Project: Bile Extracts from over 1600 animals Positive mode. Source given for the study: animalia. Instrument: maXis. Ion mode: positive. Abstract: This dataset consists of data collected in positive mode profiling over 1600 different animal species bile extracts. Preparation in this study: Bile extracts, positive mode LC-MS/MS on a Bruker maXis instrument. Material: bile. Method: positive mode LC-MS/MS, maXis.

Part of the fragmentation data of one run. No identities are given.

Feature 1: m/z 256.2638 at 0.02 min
mz|rel_int
102.0909|7
130.9984|5
159.0190|4
167.0289|11
168.0520|4
189.0983|4
256.2606|100

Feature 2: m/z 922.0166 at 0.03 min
mz|rel_int
622.0281|5
648.7065|12
922.0069|100

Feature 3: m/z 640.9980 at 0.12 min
mz|rel_int
120.9892|23
283.1330|26
561.2437|21
602.0293|100
603.0173|30

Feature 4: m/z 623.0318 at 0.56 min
mz|rel_int
125.9941|4
245.9411|3
269.9347|5
287.9483|5
289.9440|10
290.9270|6
291.9380|4
292.9279|4
311.9463|4
329.9552|6
331.9523|14
333.9534|4
351.9613|9
352.9459|3
353.9556|5
373.9663|5
391.9788|4
393.9705|24
395.9657|4
413.9780|14
415.9721|16
455.9869|20
456.9899|3
457.9823|7
475.9940|23
477.9874|39
478.9863|6
540.0062|100
541.0084|12
558.0193|35
559.0218|5
623.0319|92

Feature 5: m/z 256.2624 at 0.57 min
mz|rel_int
107.0805|6
109.0870|6
149.1315|5
170.0476|6
256.2603|100

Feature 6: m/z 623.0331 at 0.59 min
mz|rel_int
125.9948|4
269.9361|5
287.9454|4
289.9430|7
290.9263|4
291.9400|4
292.9229|4
309.9512|4
329.9548|4
331.9512|11
333.9527|4
351.9589|9
352.9435|4
353.9525|4
373.9659|4
393.9689|21
395.9700|5
413.9766|15
415.9688|14
455.9869|20
457.9796|6
475.9923|21
477.9880|35
478.9805|5
540.0063|97
541.0071|12
558.0177|32
559.0207|4
623.0294|100

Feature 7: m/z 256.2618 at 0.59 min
mz|rel_int
95.0176|5
115.0110|5
149.0071|5
182.0888|5
187.1219|6
201.0014|7
256.2648|100

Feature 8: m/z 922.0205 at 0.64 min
mz|rel_int
301.0892|5
301.1385|7
514.9064|5
644.0118|5
706.6920|5
789.9582|5
790.0085|5
922.0091|100

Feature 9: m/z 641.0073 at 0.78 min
mz|rel_int
365.1046|11
439.1282|12
518.0015|15
537.9739|13
600.8038|12
601.8361|11
602.0172|100

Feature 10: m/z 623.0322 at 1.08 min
mz|rel_int
245.9392|3
269.9385|5
287.9478|6
289.9431|5
290.9274|4
291.9362|5
309.9517|4
329.9608|5
331.9529|12
333.9473|6
351.9611|8
352.9443|4
353.9559|4
373.9639|4
393.9692|26
395.9630|4
413.9749|15
415.9715|14
416.9571|4
455.9882|23
457.9860|7
475.9954|24
477.9879|36
478.9873|4
540.0054|100
541.0068|12
558.0175|32
559.0175|4
623.0327|94

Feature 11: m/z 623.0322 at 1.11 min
mz|rel_int
125.9938|5
204.9767|3
247.9345|3
269.9383|6
274.9302|4
287.9500|4
289.9426|10
290.9264|4
291.9369|3
292.9272|4
309.9510|4
329.9593|5
331.9525|11
333.9516|4
351.9578|11
352.9490|3
353.9541|4
371.9659|4
373.9620|4
393.9699|25
395.9674|5
413.9771|15
415.9723|15
455.9877|20
457.9852|7
475.9938|25
477.9892|42
478.9830|4
540.0056|100
541.0068|11
558.0175|36
559.0145|4
623.0317|94

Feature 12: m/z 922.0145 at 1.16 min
mz|rel_int
301.1476|9
343.1042|5
644.0026|10
677.9611|12
790.0098|6
922.0087|100

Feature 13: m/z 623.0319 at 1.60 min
mz|rel_int
125.9936|4
269.9374|3
287.9451|4
289.9426|8
290.9302|3
291.9380|4
329.9527|3
331.9542|12
333.9469|4
349.9647|4
351.9602|8
353.9567|5
373.9641|5
393.9674|21
395.9670|5
413.9768|16
415.9705|16
455.9869|19
457.9831|6
475.9935|22
477.9892|42
478.9828|4
540.0055|100
541.0104|11
558.0181|37
559.0193|4
623.0314|95

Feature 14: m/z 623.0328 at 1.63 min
mz|rel_int
269.9393|4
274.9325|4
287.9463|6
289.9432|7
290.9297|4
291.9392|6
309.9518|4
329.9588|5
331.9536|11
333.9467|5
351.9614|8
352.9472|4
353.9555|5
373.9655|3
393.9688|25
395.9665|4
411.9702|4
413.9747|14
415.9715|14
416.9586|3
455.9880|19
457.9820|6
475.9926|23
477.9887|43
478.9840|5
540.0063|100
541.0112|10
558.0173|33
559.0236|5
623.0314|100

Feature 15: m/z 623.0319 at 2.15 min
mz|rel_int
125.9956|4
245.9370|4
269.9362|4
287.9525|4
289.9434|6
290.9263|5
291.9384|5
309.9540|4
311.9504|4
331.9539|13
333.9486|5
351.9571|10
352.9473|3
353.9562|6
373.9669|5
393.9687|25
395.9668|5
413.9767|12
415.9721|12
455.9874|20
457.9829|6
475.9917|20
477.9900|40
478.9760|5
540.0057|100
541.0094|14
558.0158|33
559.0180|4
623.0326|95

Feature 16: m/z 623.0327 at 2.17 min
mz|rel_int
125.9939|4
245.9370|4
269.9394|4
287.9452|3
289.9427|6
290.9302|3
291.9376|4
309.9541|3
311.9496|4
331.9532|11
333.9489|4
351.9593|9
353.9539|5
373.9619|4
391.9763|3
393.9692|22
395.9641|4
413.9754|14
415.9717|15
416.9597|4
455.9865|18
457.9811|5
475.9920|23
477.9887|39
478.9875|4
540.0057|98
541.0074|13
558.0175|35
623.0322|100

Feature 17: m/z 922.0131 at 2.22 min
mz|rel_int
196.1086|5
521.4470|5
558.0056|5
677.9865|6
790.0032|5
856.1907|5
922.0224|100

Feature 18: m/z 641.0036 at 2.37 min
mz|rel_int
263.1603|18
314.9670|17
329.9160|18
601.9439|21
602.0268|100

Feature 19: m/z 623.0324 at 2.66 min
mz|rel_int
125.9942|4
204.9771|3
247.9332|4
269.9369|6
274.9341|4
287.9457|6
289.9447|8
290.9278|5
291.9363|4
309.9543|4
311.9464|3
329.9534|6
331.9525|14
333.9504|5
351.9623|11
352.9444|5
353.9570|5
373.9628|6
393.9698|24
395.9596|5
413.9771|13
415.9727|15
416.9637|3
455.9866|22
457.9879|7
475.9922|29
477.9892|44
478.9781|4
494.0033|3
540.0058|100
541.0112|12
558.0166|36
623.0321|93

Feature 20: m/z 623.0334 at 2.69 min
mz|rel_int
125.9955|3
245.9379|3
247.9320|4
269.9384|5
287.9468|6
289.9457|7
290.9281|4
291.9387|4
292.9215|4
311.9485|3
329.9563|4
331.9520|11
333.9503|4
349.9655|5
351.9585|10
352.9427|4
353.9587|5
354.9380|3
373.9647|4
391.9742|3
393.9691|25
395.9672|5
411.9793|3
413.9789|15
415.9691|14
455.9836|19
457.9876|8
475.9939|25
477.9888|37
478.9843|5
494.0105|3
540.0064|100
541.0092|12
558.0177|36
623.0329|94

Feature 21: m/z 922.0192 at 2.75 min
mz|rel_int
301.0737|37
302.0735|6
303.1603|5
789.9943|5
922.0128|100

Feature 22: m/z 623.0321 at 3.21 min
mz|rel_int
125.9942|4
247.9345|3
269.9404|3
287.9473|4
289.9434|7
290.9276|4
311.9494|3
329.9553|4
331.9539|12
333.9483|4
349.9640|3
351.9635|8
353.9570|6
373.9633|3
393.9681|21
395.9666|4
411.9790|3
413.9767|15
415.9695|13
455.9863|18
457.9828|7
475.9945|24
477.9875|35
478.9872|5
540.0048|100
541.0082|13
558.0157|31
559.0164|5
623.0317|97

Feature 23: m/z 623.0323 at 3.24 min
mz|rel_int
204.9754|4
247.9293|4
269.9333|4
287.9432|4
289.9468|7
290.9297|4
292.9218|4
329.9567|6
331.9539|12
333.9506|4
349.9644|3
351.9569|8
353.9534|5
373.9664|4
393.9715|23
395.9691|5
413.9794|17
415.9700|13
455.9872|21
457.9827|7
475.9940|21
477.9884|39
478.9863|5
540.0066|100
541.0092|14
558.0165|32
559.0243|3
623.0327|94

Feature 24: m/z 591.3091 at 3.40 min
mz|rel_int
113.0782|2
126.0221|3
168.1043|4
233.1302|2
266.9466|2
275.1602|2
290.1823|2
323.2366|2
383.1962|2
466.1797|3
466.2911|30
467.2451|4
467.3031|9
501.1415|2
534.2938|2
573.2827|4
574.2938|2
591.3088|100

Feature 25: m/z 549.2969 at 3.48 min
mz|rel_int
126.0248|6
148.0090|13
184.0726|5
208.0616|6
223.1491|7
234.7773|5
327.1320|5
350.2351|6
389.2767|5
391.2223|6
422.2725|7
423.3092|6
424.2599|35
424.2892|49
425.2888|20
478.2429|5
494.0100|6
534.2553|6
549.2950|100

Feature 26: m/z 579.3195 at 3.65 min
mz|rel_int
160.0869|1
188.1273|2
294.1950|2
376.2442|2
390.2981|2
400.2750|2
417.3024|7
418.1918|3
418.2822|49
419.2087|2
419.2814|11
420.2691|2
420.3009|2
435.3054|2
436.1986|1
436.2976|20
437.2926|5
454.1891|1
454.3050|50
455.1930|1
455.3117|15
456.2556|2
456.3120|2
525.2947|2
543.1627|2
543.2975|46
544.3019|16
545.3003|4
561.2094|3
561.3121|37
562.3087|14
563.3055|5
576.2571|4
577.2529|3
579.3183|100

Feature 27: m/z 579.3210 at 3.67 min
mz|rel_int
126.0237|1
136.0808|1
160.0874|2
174.1037|2
242.1653|2
269.1721|2
294.1901|2
295.2028|2
376.2384|2
376.2805|2
400.2726|2
401.2765|1
417.3007|6
418.1944|4
418.2862|60
419.2878|14
420.2978|3
435.3250|2
436.2939|21
437.3003|8
454.1782|1
454.3041|56
455.3107|15
456.3068|4
471.3216|1
543.2968|43
544.3077|16
545.3009|4
561.3077|29
562.3167|14
563.2670|1
563.3108|3
576.2474|3
579.3217|100

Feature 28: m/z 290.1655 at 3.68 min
mz|rel_int
125.9892|12
126.0227|100
128.0207|32
145.1538|12
156.0804|10
176.1203|11
228.1524|20
254.2522|11
280.1901|19

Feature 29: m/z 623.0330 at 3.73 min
mz|rel_int
125.9953|5
204.9748|3
269.9388|4
287.9464|5
289.9411|7
290.9304|5
291.9371|4
311.9471|4
329.9573|4
331.9512|12
333.9482|4
349.9595|3
351.9606|10
353.9568|5
373.9627|7
391.9725|4
393.9700|24
395.9668|5
411.9796|4
413.9771|15
415.9726|15
416.9664|4
455.9872|21
457.9795|5
475.9902|20
477.9889|40
478.9815|4
540.0062|100
541.0056|14
558.0150|29
602.0247|3
623.0334|92

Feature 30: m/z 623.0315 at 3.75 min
mz|rel_int
125.9933|4
204.9758|3
247.9323|3
267.9446|3
269.9397|4
287.9476|4
289.9452|8
290.9274|5
291.9380|4
309.9527|3
311.9484|4
329.9548|5
331.9542|13
333.9524|5
351.9598|10
352.9372|3
353.9502|5
371.9668|3
373.9619|4
391.9773|4
393.9702|26
395.9618|5
411.9759|3
413.9759|14
415.9710|16
416.9575|4
455.9845|18
457.9822|6
475.9941|25
477.9889|36
478.9778|4
540.0047|99
541.0074|11
558.0173|35
559.0261|4
623.0323|100
